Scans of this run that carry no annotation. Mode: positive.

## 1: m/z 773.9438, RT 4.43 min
BEGIN PEAKS
462.2648  10000
480.2760  7041
498.2877  6914
516.2980  3662
463.2682  3013
481.2781  2307
499.2889  2261
517.3032  1124
464.2666  978
337.2516  798
END PEAKS

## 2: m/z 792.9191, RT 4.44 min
BEGIN PEAKS
462.2698  10000
480.2814  5957
498.2964  4312
481.2868  1801
337.2575  1589
463.2764  1243
516.2999  1243
499.2869  1166
464.2681  1031
538.2888  997
END PEAKS

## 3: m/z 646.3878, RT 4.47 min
BEGIN PEAKS
215.1361  10000
462.2675  3308
286.1718  2620
227.1721  2422
327.2013  1730
216.1358  1511
214.1201  1307
169.1328  1083
229.1524  1030
644.3846  753
END PEAKS

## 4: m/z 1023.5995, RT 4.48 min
BEGIN PEAKS
498.2815  10000
516.2906  6807
462.2662  5132
517.2974  4783
499.2836  3450
480.2720  2839
1015.5865  2571
481.2711  2479
500.2688  1388
518.3024  1184
END PEAKS

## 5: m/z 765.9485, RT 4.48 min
BEGIN PEAKS
462.2629  10000
480.2747  6362
498.2838  4578
463.2689  4109
516.2875  3315
481.2751  1775
464.2712  1702
337.2494  1602
499.2919  1105
338.2546  779
END PEAKS

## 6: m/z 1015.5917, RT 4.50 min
BEGIN PEAKS
462.2722  10000
498.2884  8833
480.2812  7544
463.2703  4177
516.2956  2944
481.2877  2615
499.2959  1681
337.2514  1482
517.2953  1307
462.2107  912
END PEAKS

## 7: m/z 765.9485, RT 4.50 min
BEGIN PEAKS
462.2659  10000
480.2781  6118
498.2885  5054
463.2715  3315
516.2953  2285
499.2887  1658
481.2834  1425
464.2722  985
337.2532  942
500.2959  883
END PEAKS

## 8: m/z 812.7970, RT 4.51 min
BEGIN PEAKS
462.2720  10000
480.2835  2771
463.2648  1627
338.2522  1265
442.2148  1225
441.2030  1208
464.2725  1168
337.2670  1080
809.3160  934
207.0661  911
END PEAKS

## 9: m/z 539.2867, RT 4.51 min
BEGIN PEAKS
148.0029  10000
484.2267  2308
413.2721  2120
395.2339  1628
120.0773  1172
129.1019  1057
359.2474  1049
227.1343  999
86.0991  977
337.2523  977
END PEAKS

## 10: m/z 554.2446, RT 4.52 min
BEGIN PEAKS
554.2466  10000
536.2272  1270
229.1577  931
537.2327  864
213.1479  831
458.2188  698
384.2178  685
131.0763  658
269.1945  612
199.1006  605
END PEAKS

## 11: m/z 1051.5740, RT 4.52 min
BEGIN PEAKS
498.2865  10000
516.2999  8296
1031.5798  8223
1032.5963  7905
480.2744  4995
462.2702  4705
533.3220  4541
499.2918  3301
517.3062  2720
1033.5992  2257
END PEAKS

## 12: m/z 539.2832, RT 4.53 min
BEGIN PEAKS
148.0025  10000
413.2611  3596
484.2545  2708
502.2594  2448
395.2515  2104
414.2659  1268
337.2466  1144
520.2690  1140
485.2516  1080
462.2677  1030
END PEAKS

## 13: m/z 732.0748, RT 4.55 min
BEGIN PEAKS
244.1286  10000
462.2659  3596
245.1322  2031
586.2798  1526
463.2682  1389
315.1678  1186
263.1370  952
587.2982  942
229.1654  904
480.2650  884
END PEAKS

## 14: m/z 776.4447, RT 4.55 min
BEGIN PEAKS
462.2653  10000
480.2764  6641
498.2860  6084
463.2683  3223
516.2974  3035
481.2785  1942
499.2907  1749
337.2513  1088
517.2988  1037
464.2642  897
END PEAKS

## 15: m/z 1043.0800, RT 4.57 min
BEGIN PEAKS
1031.5874  10000
498.2831  7905
516.2986  7036
480.2764  5713
462.2639  4651
1032.5955  4280
1033.5964  3489
538.2745  3428
533.3257  2426
499.2953  1787
END PEAKS

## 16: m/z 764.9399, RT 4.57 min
BEGIN PEAKS
462.2667  10000
480.2772  5942
498.2907  5596
463.2698  3533
516.2982  3132
464.2729  1726
499.2903  1715
517.3019  1509
481.2842  1225
337.2544  1110
END PEAKS

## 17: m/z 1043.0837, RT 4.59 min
BEGIN PEAKS
1032.5958  10000
1031.5867  9966
498.2881  9551
462.2670  8228
516.2915  7969
480.2797  7266
533.3334  4656
499.2904  4380
481.2784  3245
1033.5942  2788
END PEAKS

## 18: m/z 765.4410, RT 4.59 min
BEGIN PEAKS
462.2671  10000
480.2771  8091
498.2836  6362
516.2974  4443
463.2729  4421
481.2775  3391
337.2534  2664
499.2963  1693
482.2741  1621
464.2697  995
END PEAKS

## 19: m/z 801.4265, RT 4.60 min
BEGIN PEAKS
462.2661  10000
480.2766  5283
463.2685  4048
337.2574  2964
498.2880  2751
516.3010  2546
481.2847  1289
464.2680  1152
463.1865  857
207.0706  728
END PEAKS

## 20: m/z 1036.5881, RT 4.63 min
BEGIN PEAKS
498.2838  10000
1032.5933  8311
516.2952  8164
1033.5946  6147
499.2885  6099
517.3012  5669
480.2752  4795
462.2672  4617
481.2771  3333
1031.5961  3101
END PEAKS

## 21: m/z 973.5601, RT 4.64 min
BEGIN PEAKS
462.2665  10000
480.2724  5220
326.2289  5098
498.2879  4121
308.2205  3245
463.2764  1836
481.2763  1542
482.2663  1061
500.2906  1022
337.2531  984
END PEAKS

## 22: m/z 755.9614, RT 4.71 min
BEGIN PEAKS
755.9566  10000
462.2621  2703
328.1858  2416
129.1011  2303
215.1022  1980
480.2736  1660
463.2713  1554
337.2502  1514
743.4178  1433
487.3202  1428
END PEAKS

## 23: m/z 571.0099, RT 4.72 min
BEGIN PEAKS
221.1282  10000
249.1215  3674
245.1273  2705
217.1343  2260
120.0814  2173
316.1699  2051
286.1445  2024
157.1344  1885
374.2131  1885
129.1059  1780
END PEAKS

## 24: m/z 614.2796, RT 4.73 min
BEGIN PEAKS
204.1004  10000
468.2436  8711
147.0423  6577
177.0522  4077
129.1004  2861
450.2324  2466
275.1714  2139
292.1970  2062
469.2533  1990
322.2091  1941
END PEAKS

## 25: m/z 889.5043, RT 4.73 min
BEGIN PEAKS
302.1458  10000
326.2409  2859
425.3071  2695
588.3683  2527
303.1476  2107
376.2193  1927
465.2051  1888
489.3051  1859
560.3762  1573
462.2590  1515
END PEAKS

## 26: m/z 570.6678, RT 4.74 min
BEGIN PEAKS
221.1280  10000
120.0827  3630
249.1211  2461
222.1303  1700
129.1034  1685
86.0928  1479
200.1369  1456
245.1288  1400
419.2177  1400
217.1347  1147
END PEAKS

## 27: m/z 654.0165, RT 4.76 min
BEGIN PEAKS
187.1377  10000
215.1316  4075
177.0492  3713
486.2766  3271
147.1110  2537
261.1476  1382
217.1270  1345
227.1687  1338
260.1897  1250
229.1544  1169
END PEAKS

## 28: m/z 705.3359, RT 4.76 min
BEGIN PEAKS
208.0572  10000
162.0499  5010
129.1014  2837
190.0465  1829
462.2611  1587
201.1202  1465
480.2638  1442
300.1509  1210
126.0216  1173
136.0690  1132
END PEAKS

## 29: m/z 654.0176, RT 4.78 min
BEGIN PEAKS
187.1371  10000
215.1350  9785
486.2764  8491
260.1901  5171
217.1272  3689
86.0941  2983
216.1361  2529
487.2807  2462
245.1182  2196
147.1105  2041
END PEAKS

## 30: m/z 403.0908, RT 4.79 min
BEGIN PEAKS
228.0462  10000
229.0484  2515
194.0634  1059
143.0864  1011
143.0465  857
132.0794  800
120.0809  776
112.0843  752
86.0960  703
251.1479  679
END PEAKS

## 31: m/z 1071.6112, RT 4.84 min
BEGIN PEAKS
520.3066  10000
556.3308  3311
521.3126  3262
522.3113  1946
502.2920  1755
462.2673  984
538.3195  984
480.2841  931
516.2911  791
557.3229  778
END PEAKS

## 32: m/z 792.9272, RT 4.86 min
BEGIN PEAKS
326.2425  10000
227.1728  9873
425.3079  8486
588.3694  6787
532.3100  6719
263.1352  6040
199.1780  4119
327.2466  3228
419.2233  2465
514.2932  2252
END PEAKS

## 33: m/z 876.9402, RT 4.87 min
BEGIN PEAKS
291.1307  10000
401.1642  5293
445.2374  5083
374.2011  4971
857.3431  4158
500.2309  3840
330.1303  3132
858.3532  2935
439.1783  2605
417.1447  2571
END PEAKS

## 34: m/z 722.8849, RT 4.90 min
BEGIN PEAKS
187.0692  10000
300.1542  7324
573.3134  5181
573.8148  4312
272.1595  2917
254.1461  2230
722.8949  2040
86.0973  1715
282.1427  1521
375.2288  1521
END PEAKS

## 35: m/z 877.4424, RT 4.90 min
BEGIN PEAKS
291.1292  10000
857.3350  3276
858.3499  2510
177.0517  2443
292.1356  1567
439.1853  1439
417.1503  1418
593.2089  1223
401.1614  769
445.2314  709
END PEAKS

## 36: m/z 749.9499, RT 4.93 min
BEGIN PEAKS
464.2807  10000
482.2914  3000
465.2840  2445
466.2818  967
483.2921  918
500.3015  590
462.2652  322
484.2915  255
END PEAKS

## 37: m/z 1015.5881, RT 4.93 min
BEGIN PEAKS
464.2810  10000
482.2917  3821
465.2843  2949
462.2659  2296
480.2794  2167
498.2825  1971
500.3033  1565
522.2858  1316
483.2939  1134
516.2957  1119
END PEAKS

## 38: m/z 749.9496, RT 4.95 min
BEGIN PEAKS
464.2775  10000
465.2801  2866
482.2884  2488
466.2796  803
483.2940  794
500.2991  532
484.2848  237
END PEAKS

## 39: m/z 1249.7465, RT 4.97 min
BEGIN PEAKS
999.5927  10000
1000.5978  6455
1001.5966  4272
482.2899  3325
464.2791  3208
500.2970  3037
483.3004  1218
501.2977  1053
484.2884  700
465.2948  634
END PEAKS

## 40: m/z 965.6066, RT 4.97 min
BEGIN PEAKS
430.2917  10000
412.2831  8228
464.2810  6260
466.3137  6162
448.2983  3357
431.2903  3108
465.2879  2086
467.3256  1536
413.2838  1449
466.2715  1238
END PEAKS

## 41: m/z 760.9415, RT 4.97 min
BEGIN PEAKS
464.2812  10000
522.2840  4758
465.2849  2900
482.2936  2576
483.2963  1230
462.2665  1216
504.2758  916
204.0929  881
523.2911  839
500.3005  722
END PEAKS

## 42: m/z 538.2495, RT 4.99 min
BEGIN PEAKS
538.2467  10000
520.2383  2593
148.0079  1331
502.2276  1127
129.1000  1047
251.1720  986
521.2363  959
147.1161  851
145.0950  770
183.1122  729
END PEAKS

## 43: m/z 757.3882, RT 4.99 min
BEGIN PEAKS
464.2824  10000
482.2887  4307
465.2863  2847
522.2764  1875
204.0949  1639
462.2662  1494
480.2756  1494
500.3018  1357
185.1338  1183
333.1403  1179
END PEAKS

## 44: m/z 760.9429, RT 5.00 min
BEGIN PEAKS
464.2785  10000
522.2838  3604
482.2953  2639
465.2789  2378
523.2894  1611
483.2952  1161
204.0955  1055
462.2614  874
466.2899  857
500.2958  717
END PEAKS

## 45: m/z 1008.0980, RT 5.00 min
BEGIN PEAKS
464.2788  10000
482.2911  9995
500.2990  3997
999.5790  3984
483.2909  3801
522.2775  3452
465.2850  3276
501.3058  2681
516.2963  2332
480.2719  2222
END PEAKS

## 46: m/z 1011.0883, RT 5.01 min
BEGIN PEAKS
464.2825  10000
482.2891  5884
500.3045  4507
465.2824  3887
522.2866  3503
498.2822  2632
483.2945  2566
999.5983  2289
1000.5942  1924
1001.6104  1663
END PEAKS

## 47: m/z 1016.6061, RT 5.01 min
BEGIN PEAKS
464.2804  10000
482.2907  8799
500.3003  6626
517.3254  3792
498.2878  3318
516.2975  3193
999.5997  3040
483.2926  2844
522.2857  2581
465.2855  2240
END PEAKS

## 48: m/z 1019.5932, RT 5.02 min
BEGIN PEAKS
482.2916  10000
464.2819  9673
500.3033  6382
999.6041  6221
522.2839  5269
465.2814  4204
517.3198  3992
498.2846  3970
516.2964  3958
501.3055  3499
END PEAKS

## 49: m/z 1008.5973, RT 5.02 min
BEGIN PEAKS
464.2780  10000
482.2913  7271
522.2818  3169
500.2947  2903
999.5886  2627
465.2801  2498
483.2957  2489
498.2818  2268
1000.6003  2213
466.2775  1763
END PEAKS

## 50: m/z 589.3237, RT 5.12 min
BEGIN PEAKS
220.0951  10000
221.0975  1302
116.0703  1241
129.1014  985
333.1736  776
229.1555  525
147.1162  424
176.1026  419
136.0747  385
289.1876  370
END PEAKS

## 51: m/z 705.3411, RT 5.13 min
BEGIN PEAKS
462.2661  10000
208.0586  5034
337.2479  3943
463.2681  2803
162.0555  1814
319.2400  1685
338.2548  1196
187.0706  1164
354.1747  1132
120.0808  1100
END PEAKS

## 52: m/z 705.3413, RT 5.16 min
BEGIN PEAKS
462.2673  10000
337.2519  4597
208.0603  4058
463.2694  2988
319.2348  1390
227.1368  1379
338.2560  1309
120.0792  1080
190.0513  1074
209.0620  1039
END PEAKS

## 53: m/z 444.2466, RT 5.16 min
BEGIN PEAKS
138.0910  10000
251.1707  2983
130.0498  1437
122.0582  1372
140.1017  1294
102.0570  1217
139.0874  1100
207.1464  958
148.0629  718
234.1263  712
END PEAKS

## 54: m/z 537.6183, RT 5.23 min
BEGIN PEAKS
201.1219  10000
136.0758  2095
183.1134  1769
518.2899  1418
502.2601  1077
175.1166  957
380.1412  905
229.1180  894
189.0872  888
217.0821  828
END PEAKS

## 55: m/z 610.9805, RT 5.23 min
BEGIN PEAKS
201.1211  10000
202.1222  1709
183.1107  1278
136.0750  1216
380.1490  1188
129.0997  1125
279.0979  1070
86.0967  966
101.0699  917
150.0564  917
END PEAKS

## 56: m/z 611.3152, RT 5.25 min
BEGIN PEAKS
201.1216  10000
229.1180  4285
202.1249  1349
189.0800  975
251.1075  922
120.0774  917
286.1359  701
86.0970  648
525.2542  642
330.1666  637
END PEAKS

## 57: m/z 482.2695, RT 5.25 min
BEGIN PEAKS
176.1063  10000
188.1449  6304
126.0206  4531
289.1873  3142
177.1176  2089
158.0906  1945
105.0709  1820
213.1662  1810
107.0868  1571
117.0698  1561
END PEAKS

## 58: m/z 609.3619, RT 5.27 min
BEGIN PEAKS
201.1218  10000
136.0744  7969
129.1016  4863
269.1881  4202
433.3291  4111
271.2028  3540
380.1498  3521
215.1340  2350
229.1171  2169
217.0800  1815
END PEAKS

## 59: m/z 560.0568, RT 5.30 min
BEGIN PEAKS
177.0518  10000
178.0569  1781
169.0479  1609
303.0824  638
201.1231  521
229.1183  475
145.0177  434
521.3101  366
136.0754  362
345.0955  347
END PEAKS

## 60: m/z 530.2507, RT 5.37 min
BEGIN PEAKS
179.0321  10000
462.2664  2411
197.0763  1801
126.0228  1440
299.0896  1215
171.1147  1154
145.0607  970
86.0957  934
143.1162  903
240.1944  836
END PEAKS

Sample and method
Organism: Mus musculus
Instrument: maXis
Treatment: gavage of phenylalanocholic, leucocholic and tyrosocholic acid mix
Health: healthy
Material: jejunum
Background: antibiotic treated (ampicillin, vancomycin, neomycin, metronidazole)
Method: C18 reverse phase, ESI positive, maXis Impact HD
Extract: methanol-water (7:3)
Project: Antibiotic Mice All Tissue
Accession: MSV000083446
